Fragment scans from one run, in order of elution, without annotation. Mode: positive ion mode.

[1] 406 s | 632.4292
632.4290[100.0] 629.7431[0.5] 611.9077[0.6] 611.4050[0.7]

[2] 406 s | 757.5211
757.5203[100.0] 728.4977[0.6] 727.9919[0.6] 727.4908[0.9] 632.9324[0.6] 632.4286[0.7]

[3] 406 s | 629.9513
627.4275[16.5] 626.9291[34.0] 626.4276[34.0] 612.4049[12.2] 611.9078[64.1] 611.4042[100.0] 429.2806[10.2] 215.1460[15.0] 157.0969[52.7] 99.0467[11.5]

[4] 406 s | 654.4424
654.4422[100.0] 651.4088[1.3] 644.4160[1.1] 643.9236[1.6] 643.4166[3.8] 633.4152[1.2] 629.7411[1.6] 519.2586[1.5] 244.1120[4.7] 157.0964[1.4]

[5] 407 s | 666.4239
662.9551[7.0] 633.9338[9.9] 633.4324[34.3] 632.9298[73.5] 632.4286[100.0]

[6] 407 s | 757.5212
757.5210[100.0] 727.4921[0.8] 632.4314[0.7]

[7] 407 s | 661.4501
661.4512[100.0] 659.4352[1.5] 659.1027[1.9] 658.7635[2.0] 633.9310[1.4] 633.4326[5.3] 632.9305[16.6] 632.4294[33.6]

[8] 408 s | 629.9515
627.4312[13.5] 626.9297[19.4] 626.4269[20.0] 612.4084[13.3] 611.9063[63.4] 611.4050[100.0] 429.2795[16.8] 215.1443[13.8] 157.0964[52.2] 99.0465[13.8]

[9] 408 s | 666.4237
663.7702[5.3] 663.4510[9.7] 662.9558[25.6] 662.4550[5.6] 633.9337[10.6] 633.4326[32.7] 632.9313[71.9] 632.4288[100.0]

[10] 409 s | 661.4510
661.4508[100.0] 659.1034[0.6] 658.7643[0.7] 640.4274[0.6] 633.4319[1.0] 632.9309[4.7] 632.4292[9.7] 157.0966[0.6]

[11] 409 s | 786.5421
786.5419[100.0] 759.0255[2.3] 758.5214[7.8] 758.0228[20.0] 757.5207[29.2] 757.0135[2.2] 756.5101[2.3] 749.5063[1.5] 705.4813[1.4] 661.4485[1.3]

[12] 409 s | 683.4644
683.4638[100.0] 681.4092[0.7] 680.7496[0.6] 680.4175[1.3] 680.0921[0.6] 663.7772[0.7] 663.4447[0.9] 662.4432[0.6] 654.4363[0.9] 157.0965[0.9]

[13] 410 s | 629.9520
627.4167[17.4] 626.9325[21.2] 626.7272[14.0] 612.9056[13.5] 612.4101[21.7] 611.9054[80.3] 611.4050[100.0] 177.0945[13.9] 157.0967[60.0] 99.0461[20.4]

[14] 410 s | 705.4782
705.4775[100.0] 703.1194[3.1] 702.7930[4.1] 662.9586[3.1] 662.4543[9.3] 661.9537[21.8] 661.4500[33.9] 633.4310[2.9] 632.9295[11.2] 632.4279[15.6]

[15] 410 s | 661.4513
661.4506[100.0] 640.4284[0.5] 632.9315[0.7] 632.4296[1.4] 157.0965[0.6]

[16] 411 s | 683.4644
683.4638[100.0] 681.4400[0.5] 680.4189[0.7] 680.0902[0.6] 664.0972[0.6] 663.7744[1.5] 663.4393[1.2] 662.9467[0.6] 654.4387[0.6] 157.0942[1.0]

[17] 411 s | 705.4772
705.4769[100.0] 703.4611[5.1] 703.1300[8.3] 702.7958[11.2] 672.4391[4.7] 662.9529[11.8] 662.4541[36.2] 661.9517[75.1] 661.4500[98.7] 632.4299[4.9]

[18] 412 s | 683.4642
683.4640[100.0] 681.4272[0.5] 680.4216[1.0] 672.4412[1.0] 664.1051[0.6] 663.7723[1.3] 663.4421[1.5] 661.4525[0.8] 659.0990[0.5] 157.0962[0.8]

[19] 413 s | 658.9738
656.4562[47.2] 655.9517[100.0] 655.4492[90.9] 641.4305[16.2] 640.9286[64.6] 640.4266[86.5] 639.4241[16.7] 634.0771[18.9] 157.0968[73.3] 99.0467[21.5]

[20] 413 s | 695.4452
662.9551[11.7] 662.4532[35.4] 661.9519[76.4] 661.4503[100.0]

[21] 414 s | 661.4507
661.4506[100.0] 640.4268[0.5]

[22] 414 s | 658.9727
656.4540[47.0] 655.9537[77.6] 655.4515[84.8] 641.4312[30.2] 640.9289[80.7] 640.4259[100.0] 429.2769[23.9] 215.1425[23.6] 157.0966[97.2] 99.0470[33.0]

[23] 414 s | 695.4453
691.9758[9.2] 662.9541[13.9] 662.4528[38.4] 661.9515[80.3] 661.4496[100.0]

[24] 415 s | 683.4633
683.4639[100.0] 680.7612[1.6] 680.4245[2.0] 680.0854[1.8] 672.4387[2.5] 664.1081[1.7] 663.7702[2.3] 663.4426[2.6] 658.7693[1.2] 157.0967[3.2]

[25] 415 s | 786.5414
786.5412[100.0] 757.0128[0.5] 756.5162[0.7] 661.9539[0.6] 661.4526[0.9] 175.1084[0.6] 117.0589[0.6]

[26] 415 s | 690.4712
690.4714[100.0] 688.7910[1.6] 688.4556[2.2] 688.1213[1.8] 687.4429[1.4] 662.4517[4.9] 661.9525[17.6] 661.4500[30.3]

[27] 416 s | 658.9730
656.4160[19.1] 655.9534[55.5] 655.4482[42.2] 641.4334[19.1] 640.9272[68.2] 640.4257[98.7] 634.4180[19.3] 215.1426[27.9] 157.0967[100.0] 99.0465[24.3]

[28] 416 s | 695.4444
692.4760[9.6] 691.9759[27.4] 691.4745[6.4] 662.9552[12.6] 662.4521[36.2] 661.9509[76.0] 661.4497[100.0]

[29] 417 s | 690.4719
690.4715[100.0] 688.7893[0.9] 688.4538[2.0] 688.1195[1.6] 687.4391[0.9] 662.4530[1.8] 661.9525[6.2] 661.4501[11.3] 157.0953[0.6]

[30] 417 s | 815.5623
815.5624[100.0] 788.0470[3.0] 787.5452[10.8] 787.0425[28.6] 786.5404[41.0] 786.0345[2.9] 785.5343[3.5] 690.4738[1.8] 661.4500[1.9]

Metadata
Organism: Paenibacillus
MS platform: impact HD
Time: 48 h
Medium: BHI
Material: bacterial culture extract
Dataset: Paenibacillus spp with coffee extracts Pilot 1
